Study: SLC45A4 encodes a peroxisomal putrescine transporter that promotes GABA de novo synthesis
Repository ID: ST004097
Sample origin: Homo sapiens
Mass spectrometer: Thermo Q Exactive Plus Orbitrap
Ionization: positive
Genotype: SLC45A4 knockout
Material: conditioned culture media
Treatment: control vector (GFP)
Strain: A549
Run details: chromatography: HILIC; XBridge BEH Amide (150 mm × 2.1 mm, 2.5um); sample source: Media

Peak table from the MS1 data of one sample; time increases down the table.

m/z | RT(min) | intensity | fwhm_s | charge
210.113 | 9.55 | 4.7e4 | 27 | -
237.159 | 9.55 | 4.6e4 | 9 | -
227.128 | 9.55 | 4.4e4 | 44 | -
203.092 | 9.55 | 4.2e4 | 26 | -
153.091 | 9.55 | 4.0e4 | 14 | -
309.217 | 9.55 | 3.8e4 | 26 | -
267.195 | 9.55 | 3.8e4 | 5 | -
235.951 | 9.55 | 3.8e4 | 3 | -
95.086 | 9.55 | 3.7e4 | 6 | -
137.983 | 9.56 | 2.0e5 | 6 | -
252.977 | 9.56 | 1.2e5 | 5 | -
240.131 | 9.56 | 4.8e4 | 66 | -
244.227 | 9.56 | 4.6e4 | 39 | -
432.859 | 9.56 | 4.1e4 | 3 | -
266.160 | 9.56 | 4.1e4 | 29 | -
200.201 | 9.56 | 3.8e4 | 43 | -
327.994 | 9.56 | 3.8e4 | 9 | -
259.154 | 9.56 | 7.9e4 | 64 | -
133.028 | 9.56 | 6.6e4 | 5 | -
230.175 | 9.56 | 5.0e4 | 85 | -
326.196 | 9.56 | 4.5e4 | 12 | -
382.837 | 9.57 | 1.2e5 | 8 | -
377.882 | 9.57 | 4.5e4 | 4 | -
183.077 | 9.57 | 4.4e4 | 30 | -
183.051 | 9.57 | 1.2e5 | 35 | -
164.079 | 9.57 | 5.7e4 | 393 | -
158.118 | 9.57 | 5.2e4 | 722 | -
198.185 | 9.57 | 4.5e4 | 96 | -
126.092 | 9.57 | 3.8e4 | 13 | -
126.055 | 9.57 | 3.8e4 | 5 | -
140.045 | 9.58 | 9.8e4 | 33 | -
302.269 | 9.58 | 4.7e4 | 12 | -
164.092 | 9.59 | 5.4e4 | 87 | -
97.065 | 9.59 | 4.4e4 | 32 | -
95.025 | 9.59 | 4.4e4 | 15 | -
115.123 | 9.59 | 4.1e4 | 7 | -
157.050 | 9.59 | 5.0e4 | 219 | -
184.097 | 9.59 | 4.5e4 | 11 | -
200.128 | 9.60 | 1.6e5 | 534 | -
249.073 | 9.60 | 1.2e5 | 17 | -
250.057 | 9.60 | 7.4e4 | 13 | -
442.147 | 9.60 | 5.3e4 | 5 | -
198.113 | 9.60 | 4.5e4 | 91 | -
280.175 | 9.60 | 4.2e4 | 12 | -
302.196 | 9.60 | 3.7e4 | 11 | -
231.063 | 9.60 | 2.0e5 | 220 | -
158.056 | 9.60 | 6.3e4 | 27 | -
206.067 | 9.60 | 5.2e4 | 267 | -
160.097 | 9.60 | 5.2e4 | 119 | -
185.081 | 9.60 | 4.4e4 | 37 | -
173.067 | 9.60 | 4.2e4 | 23 | -
168.066 | 9.60 | 4.0e4 | 16 | -
87.056 | 9.60 | 3.8e4 | 19 | -
384.795 | 9.60 | 3.7e4 | 2 | -
203.068 | 9.61 | 1.9e5 | 32 | -
256.154 | 9.61 | 4.5e4 | 69 | -
297.217 | 9.62 | 1.2e5 | 94 | -
277.122 | 9.62 | 6.8e4 | 6 | -
191.092 | 9.62 | 4.9e4 | 180 | -
188.092 | 9.62 | 4.8e4 | 152 | -
198.062 | 9.62 | 4.7e4 | 15 | -
213.087 | 9.62 | 4.3e4 | 5 | -
262.165 | 9.62 | 4.0e4 | 6 | -
169.086 | 9.62 | 3.7e4 | 4 | -
106.050 | 9.62 | 5.3e4 | 35 | -
179.118 | 9.63 | 4.7e4 | 73 | -
129.077 | 9.63 | 2.1e5 | 439 | -
298.101 | 9.63 | 1.7e5 | 8 | -
231.098 | 9.63 | 5.7e4 | 7 | -
148.080 | 9.64 | 4.1e4 | 18 | -
195.114 | 9.65 | 9.9e4 | 377 | -
174.149 | 9.65 | 4.5e4 | 38 | -
245.063 | 9.65 | 3.7e4 | 7 | -
167.118 | 9.65 | 4.9e4 | 550 | -
206.139 | 9.66 | 1.1e5 | 654 | -
162.076 | 9.66 | 1.0e5 | 43 | -
264.846 | 9.66 | 7.7e4 | 16 | -
194.154 | 9.66 | 6.9e4 | 87 | -
247.227 | 9.66 | 5.1e4 | 215 | -
215.053 | 9.66 | 4.3e4 | 10 | -
131.082 | 9.66 | 4.2e4 | 68 | -
197.128 | 9.66 | 4.1e4 | 54 | -
182.067 | 9.66 | 9.7e4 | 568 | -
253.080 | 9.66 | 5.3e4 | 6 | -
386.238 | 9.66 | 4.3e4 | 11 | -
392.288 | 9.66 | 4.1e4 | 7 | -
268.176 | 9.66 | 3.9e4 | 2 | -
245.099 | 9.66 | 3.8e4 | 2 | -
278.212 | 9.67 | 5.3e4 | 79 | -
206.129 | 9.67 | 4.9e4 | 66 | -
264.253 | 9.67 | 4.7e4 | 139 | -
175.108 | 9.67 | 4.1e4 | 24 | -
287.110 | 9.67 | 4.0e4 | 7 | -
481.317 | 9.68 | 3.9e4 | 6 | -
201.037 | 9.68 | 5.2e4 | 12 | -
181.134 | 9.68 | 4.3e4 | 91 | -
203.151 | 9.68 | 4.1e4 | 10 | -
207.123 | 9.68 | 3.7e4 | 3 | -
206.102 | 9.69 | 5.0e4 | 39 | -
354.264 | 9.69 | 3.7e4 | 5 | -
344.207 | 9.70 | 3.9e4 | 31 | -
126.066 | 9.72 | 6.0e4 | 119 | -
282.119 | 9.74 | 4.8e4 | 174 | -
203.092 | 9.74 | 4.1e4 | 51 | -
84.056 | 9.75 | 4.3e4 | 56 | -
328.212 | 9.76 | 5.0e4 | 60 | -
178.072 | 9.76 | 3.9e4 | 13 | -
267.195 | 9.76 | 3.8e4 | 14 | -
380.255 | 9.76 | 3.7e4 | 5 | -
271.079 | 9.77 | 5.0e4 | 61 | -
274.959 | 9.77 | 3.9e4 | 11 | -
214.984 | 9.77 | 3.7e4 | 18 | -
170.137 | 9.77 | 6.1e4 | 557 | -
385.210 | 9.77 | 4.1e4 | 31 | -
240.181 | 9.77 | 4.1e4 | 39 | -
310.222 | 9.77 | 3.9e4 | 22 | -
258.103 | 9.77 | 3.8e4 | 4 | -
76.076 | 9.77 | 3.7e4 | 9 | -
337.105 | 9.78 | 2.1e5 | 230 | 1
155.076 | 9.78 | 3.7e4 | 13 | -
209.078 | 9.78 | 4.6e4 | 60 | -
301.056 | 9.79 | 4.3e4 | 58 | -
259.115 | 9.79 | 3.8e4 | 45 | -
302.196 | 9.79 | 3.8e4 | 36 | -
268.176 | 9.80 | 3.9e4 | 21 | -
365.136 | 9.80 | 2.0e5 | 341 | -
103.039 | 9.80 | 4.0e4 | 7 | -
318.264 | 9.80 | 3.8e4 | 12 | -
226.144 | 9.81 | 6.6e4 | 539 | -
157.080 | 9.81 | 5.5e4 | 72 | -
131.057 | 9.81 | 5.0e4 | 104 | -
225.196 | 9.81 | 3.9e4 | 17 | -
89.048 | 9.81 | 3.8e4 | 28 | -
154.123 | 9.81 | 3.8e4 | 17 | -
173.129 | 9.81 | 4.4e4 | 85 | -
460.276 | 9.81 | 3.8e4 | 7 | -
213.160 | 9.82 | 4.5e4 | 104 | -
386.239 | 9.83 | 4.1e4 | 7 | -
247.034 | 9.84 | 8.9e4 | 208 | -
264.061 | 9.88 | 7.7e4 | 202 | -
393.298 | 9.89 | 5.9e4 | 212 | -
299.110 | 9.89 | 1.3e5 | 212 | -
226.165 | 9.89 | 3.7e4 | 5 | -
239.089 | 9.90 | 8.1e4 | 376 | -
380.254 | 9.90 | 3.9e4 | 3 | -
402.117 | 9.90 | 3.8e4 | 17 | -
105.043 | 9.92 | 4.8e4 | 225 | -
160.062 | 9.92 | 4.5e4 | 198 | -
366.139 | 9.95 | 5.3e4 | 203 | -
173.067 | 9.95 | 4.0e4 | 5 | -
267.120 | 9.95 | 4.0e4 | 31 | -
120.102 | 9.95 | 3.9e4 | 24 | -
204.123 | 9.95 | 3.7e4 | 3 | -
249.050 | 9.95 | 1.3e5 | 208 | -
97.065 | 9.97 | 3.8e4 | 2 | -
203.934 | 10.00 | 6.1e4 | 68 | -
584.357 | 10.00 | 4.3e4 | 15 | -
309.217 | 10.00 | 4.0e4 | 52 | -
317.209 | 10.01 | 3.7e4 | 13 | -
98.061 | 10.01 | 3.7e4 | 29 | -
230.989 | 10.01 | 1.1e5 | 64 | -
227.175 | 10.01 | 3.9e4 | 47 | -
126.092 | 10.01 | 3.8e4 | 7 | -
354.264 | 10.02 | 3.8e4 | 14 | -
138.066 | 10.02 | 3.9e4 | 7 | -
241.050 | 10.03 | 3.9e4 | 13 | -
481.317 | 10.06 | 4.8e4 | 22 | -
133.983 | 10.07 | 3.8e4 | 39 | -
540.330 | 10.07 | 3.7e4 | 6 | -
628.383 | 10.09 | 3.8e4 | 2 | -
195.155 | 10.16 | 9.2e4 | 25 | -
354.264 | 10.16 | 3.8e4 | 29 | -
263.013 | 10.18 | 7.5e4 | 35 | -
392.288 | 10.18 | 3.8e4 | 11 | -
227.068 | 10.19 | 1.2e5 | 201 | -
253.044 | 10.21 | 6.8e4 | 368 | -
220.044 | 10.23 | 3.8e4 | 35 | -
214.984 | 10.25 | 4.2e4 | 40 | -
244.094 | 10.27 | 1.6e5 | 221 | 1
628.383 | 10.27 | 3.9e4 | 6 | -
174.149 | 10.27 | 3.8e4 | 12 | -
186.996 | 10.29 | 4.4e4 | 59 | -
173.078 | 10.30 | 1.6e5 | 200 | -
184.889 | 10.33 | 5.9e4 | 69 | -
167.107 | 10.33 | 3.7e4 | 27 | -
185.165 | 10.33 | 3.7e4 | 18 | -
232.023 | 10.34 | 7.0e4 | 83 | -
268.176 | 10.35 | 3.7e4 | 8 | -
240.131 | 10.37 | 3.8e4 | 13 | -
224.164 | 10.38 | 4.3e4 | 10 | -
163.983 | 10.41 | 4.7e4 | 54 | -
227.128 | 10.41 | 3.7e4 | 2 | -
222.149 | 10.45 | 4.0e4 | 16 | -
254.005 | 10.49 | 1.6e5 | 73 | -
503.330 | 10.52 | 4.1e4 | 7 | -
208.935 | 10.55 | 4.3e4 | 53 | -
680.442 | 10.59 | 4.4e4 | 237 | -
328.212 | 10.59 | 4.0e4 | 21 | -
248.170 | 10.60 | 3.8e4 | 13 | -
650.396 | 10.61 | 4.1e4 | 4 | -
